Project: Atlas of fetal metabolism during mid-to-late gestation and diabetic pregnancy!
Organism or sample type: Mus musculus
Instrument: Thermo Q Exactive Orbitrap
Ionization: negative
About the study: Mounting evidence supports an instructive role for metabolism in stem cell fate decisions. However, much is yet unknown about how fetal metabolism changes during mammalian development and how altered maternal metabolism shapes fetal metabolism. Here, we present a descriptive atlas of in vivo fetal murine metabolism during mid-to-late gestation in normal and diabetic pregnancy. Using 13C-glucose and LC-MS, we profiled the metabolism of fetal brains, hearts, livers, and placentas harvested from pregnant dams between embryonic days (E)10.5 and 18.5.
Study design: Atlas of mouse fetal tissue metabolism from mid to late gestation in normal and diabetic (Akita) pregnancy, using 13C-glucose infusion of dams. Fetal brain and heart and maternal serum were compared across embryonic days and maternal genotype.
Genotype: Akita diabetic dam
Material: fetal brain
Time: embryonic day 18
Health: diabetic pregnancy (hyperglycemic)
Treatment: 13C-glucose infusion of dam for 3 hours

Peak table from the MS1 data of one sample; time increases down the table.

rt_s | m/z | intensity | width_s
690 | 159.8927 | 2.6e4 | 21
690 | 132.9830 | 2.5e4 | 67
690 | 312.8489 | 2.5e4 | 24
690 | 314.8472 | 1.8e4 | 21
690 | 158.8920 | 1.6e4 | 18
690 | 161.8928 | 1.6e4 | 21
694 | 173.0081 | 2.0e5 | 18
694 | 237.0069 | 2.3e4 | 14
694 | 202.9420 | 1.6e4 | 60
694 | 289.0095 | 1.5e4 | 18
697 | 94.9916 | 8.3e4 | 25
697 | 497.0647 | 3.1e4 | 14
697 | 559.9284 | 1.9e4 | 21
697 | 641.9268 | 1.4e4 | 18
697 | 229.9535 | 1.3e4 | 66
697 | 264.9079 | 1.2e4 | 63
701 | 271.4725 | 7.7e4 | 31
701 | 140.9769 | 5.2e4 | 83
701 | 250.0361 | 4.9e4 | 97
701 | 565.9312 | 3.6e4 | 25
701 | 228.9313 | 3.5e4 | 63
701 | 272.0184 | 1.2e4 | 70
701 | 320.8949 | 1.2e4 | 59
701 | 189.9578 | 1.1e4 | 46
701 | 150.9368 | 1.1e4 | 66
705 | 156.9419 | 1.3e5 | 70
705 | 140.9643 | 1.2e5 | 70
705 | 182.9377 | 8.5e4 | 46
705 | 188.9384 | 8.4e4 | 76
705 | 180.9571 | 6.3e4 | 59
705 | 222.9144 | 5.7e4 | 67
705 | 176.9411 | 4.8e4 | 77
705 | 235.9530 | 4.6e4 | 60
705 | 246.9293 | 3.8e4 | 49
705 | 254.9187 | 2.8e4 | 63
705 | 298.9130 | 2.7e4 | 76
705 | 148.9606 | 2.5e4 | 63
705 | 194.9394 | 2.4e4 | 66
705 | 134.9718 | 2.4e4 | 74
705 | 310.9017 | 1.8e4 | 69
705 | 290.0288 | 1.6e4 | 69
705 | 172.9163 | 1.5e4 | 59
705 | 258.8913 | 1.5e4 | 66
705 | 172.9753 | 1.4e4 | 56
705 | 214.9330 | 1.4e4 | 59
705 | 236.9208 | 1.4e4 | 77
705 | 188.9536 | 1.4e4 | 63
705 | 280.9046 | 1.3e4 | 53
705 | 190.9180 | 1.3e4 | 70
705 | 238.8883 | 1.2e4 | 56
708 | 122.9663 | 1.5e5 | 87
708 | 206.0459 | 5.8e4 | 97
708 | 328.9245 | 4.8e4 | 69
708 | 204.9124 | 3.8e4 | 66
708 | 268.0708 | 2.6e4 | 74
708 | 314.8860 | 2.1e4 | 66
708 | 158.9748 | 2.0e4 | 76
708 | 220.9356 | 1.9e4 | 90
708 | 142.9619 | 1.6e4 | 67
708 | 312.0108 | 1.5e4 | 49
708 | 244.9053 | 1.4e4 | 63
708 | 350.8599 | 1.3e4 | 41
708 | 206.9366 | 1.2e4 | 56
708 | 75.9932 | 1.2e4 | 77
708 | 194.9514 | 1.2e4 | 49
708 | 168.9477 | 1.1e4 | 49
712 | 323.1454 | 8.7e4 | 24
712 | 184.9668 | 7.7e4 | 90
712 | 166.9562 | 4.0e4 | 97
712 | 276.9315 | 3.0e4 | 86
712 | 206.9489 | 3.0e4 | 69
712 | 138.9402 | 2.9e4 | 83
712 | 184.9343 | 2.6e4 | 49
712 | 153.0656 | 1.8e4 | 24
712 | 345.1274 | 1.6e4 | 21
712 | 485.1978 | 1.4e4 | 17
715 | 272.8828 | 1.3e5 | 37
715 | 182.9912 | 9.1e4 | 59
715 | 173.9565 | 9.1e4 | 69
715 | 232.9240 | 8.7e4 | 69
715 | 174.9536 | 5.8e4 | 69
715 | 196.9023 | 4.4e4 | 34
715 | 273.8828 | 2.6e4 | 41
715 | 290.8934 | 2.4e4 | 34
715 | 143.9143 | 2.3e4 | 111
715 | 196.9092 | 1.5e4 | 31
715 | 233.9236 | 1.5e4 | 60
715 | 116.9408 | 1.5e4 | 17
715 | 117.0394 | 1.4e4 | 354
715 | 327.0312 | 1.2e4 | 13
715 | 184.9371 | 1.2e4 | 52
719 | 154.9461 | 1.1e5 | 66
719 | 309.0526 | 3.5e4 | 20
719 | 265.0446 | 3.3e4 | 23
719 | 343.0627 | 2.6e4 | 31
719 | 351.0091 | 2.3e4 | 20
719 | 281.0216 | 2.2e4 | 20
719 | 305.0367 | 1.9e4 | 16
719 | 357.0264 | 1.7e4 | 16
719 | 182.9797 | 1.4e4 | 46
719 | 277.0562 | 1.3e4 | 16
719 | 197.9569 | 1.1e4 | 94
719 | 138.9092 | 1.1e4 | 23
722 | 182.9353 | 1.0e5 | 55
722 | 182.9879 | 8.5e4 | 122
722 | 243.0807 | 7.3e4 | 23
722 | 285.0377 | 6.6e4 | 23
722 | 291.0546 | 6.2e4 | 20
722 | 306.1666 | 6.0e4 | 20
722 | 192.9105 | 5.3e4 | 37
722 | 287.0386 | 5.0e4 | 20
722 | 212.0881 | 4.0e4 | 23
722 | 269.0605 | 3.6e4 | 23
722 | 244.1659 | 3.6e4 | 20
722 | 184.9318 | 3.3e4 | 52
722 | 690.0581 | 2.5e4 | 16
722 | 204.0881 | 2.0e4 | 17
722 | 199.0689 | 1.9e4 | 13
722 | 170.0812 | 1.7e4 | 385
722 | 385.0153 | 1.7e4 | 13
722 | 476.1443 | 1.6e4 | 13
722 | 379.0419 | 1.6e4 | 17
722 | 155.9458 | 1.5e4 | 62
722 | 201.0869 | 1.4e4 | 16
722 | 99.9243 | 1.2e4 | 27
722 | 374.1336 | 1.1e4 | 13
722 | 245.0783 | 1.1e4 | 13
725 | 203.0878 | 2.1e5 | 26
725 | 331.1831 | 1.8e5 | 20
725 | 229.0798 | 1.6e5 | 20
725 | 219.0655 | 1.5e5 | 23
725 | 145.0506 | 1.5e5 | 13
725 | 145.0775 | 1.4e5 | 10
725 | 117.9273 | 1.2e5 | 34
725 | 251.0619 | 8.7e4 | 20
725 | 154.0609 | 8.5e4 | 26
725 | 371.1756 | 8.4e4 | 20
725 | 145.0913 | 8.4e4 | 13
725 | 118.0496 | 8.0e4 | 23
725 | 347.1606 | 7.6e4 | 20
725 | 241.0855 | 7.4e4 | 17
725 | 146.0941 | 7.2e4 | 13
725 | 269.0726 | 6.5e4 | 20
725 | 145.1447 | 6.5e4 | 19
725 | 353.1775 | 6.1e4 | 17
725 | 433.1436 | 6.0e4 | 17
725 | 238.1271 | 6.0e4 | 37
725 | 291.2035 | 6.0e4 | 13
725 | 145.1025 | 5.8e4 | 13
725 | 413.1313 | 5.6e4 | 17
725 | 145.1418 | 5.6e4 | 17
725 | 356.1858 | 5.4e4 | 17
725 | 419.1493 | 4.9e4 | 13
725 | 114.9328 | 4.8e4 | 41
725 | 411.1495 | 4.4e4 | 17
725 | 340.1833 | 4.4e4 | 13
725 | 334.1412 | 4.4e4 | 17
725 | 223.0872 | 4.2e4 | 26
725 | 397.0399 | 3.9e4 | 17
725 | 459.2779 | 3.9e4 | 13
725 | 293.1755 | 3.8e4 | 33
725 | 351.1825 | 3.5e4 | 16
725 | 243.0745 | 3.4e4 | 17
725 | 118.9256 | 3.0e4 | 31
725 | 205.0856 | 2.9e4 | 26
725 | 397.1671 | 2.8e4 | 13
725 | 427.1271 | 2.8e4 | 16
725 | 245.0539 | 2.7e4 | 20
725 | 267.0359 | 2.6e4 | 17
725 | 145.0727 | 2.5e4 | 13
725 | 453.1244 | 2.5e4 | 17
725 | 156.0655 | 2.2e4 | 196
725 | 281.0304 | 2.2e4 | 20
725 | 139.0057 | 2.1e4 | 92
725 | 201.0326 | 2.0e4 | 13
725 | 433.1308 | 1.9e4 | 17
725 | 252.0812 | 1.9e4 | 17
725 | 301.0646 | 1.8e4 | 17
725 | 165.0631 | 1.8e4 | 13
725 | 201.0637 | 1.7e4 | 16
725 | 380.1759 | 1.6e4 | 13
725 | 329.1590 | 1.6e4 | 13
725 | 307.0284 | 1.4e4 | 13
725 | 104.0339 | 1.3e4 | 20
725 | 235.1207 | 1.2e4 | 93
725 | 158.0810 | 1.2e4 | 398
725 | 190.0349 | 1.1e4 | 13
725 | 201.0759 | 1.1e4 | 127
728 | 195.9049 | 1.6e5 | 37
728 | 182.8976 | 1.1e5 | 116
728 | 115.9193 | 8.5e4 | 20
728 | 406.9016 | 8.0e4 | 16
728 | 245.0229 | 6.6e4 | 17
728 | 145.1033 | 5.3e4 | 13
728 | 457.0191 | 4.0e4 | 16
728 | 238.1079 | 3.3e4 | 86
728 | 336.8979 | 3.0e4 | 83
728 | 381.2026 | 2.6e4 | 27
728 | 345.0593 | 2.2e4 | 16
728 | 100.9323 | 2.2e4 | 13
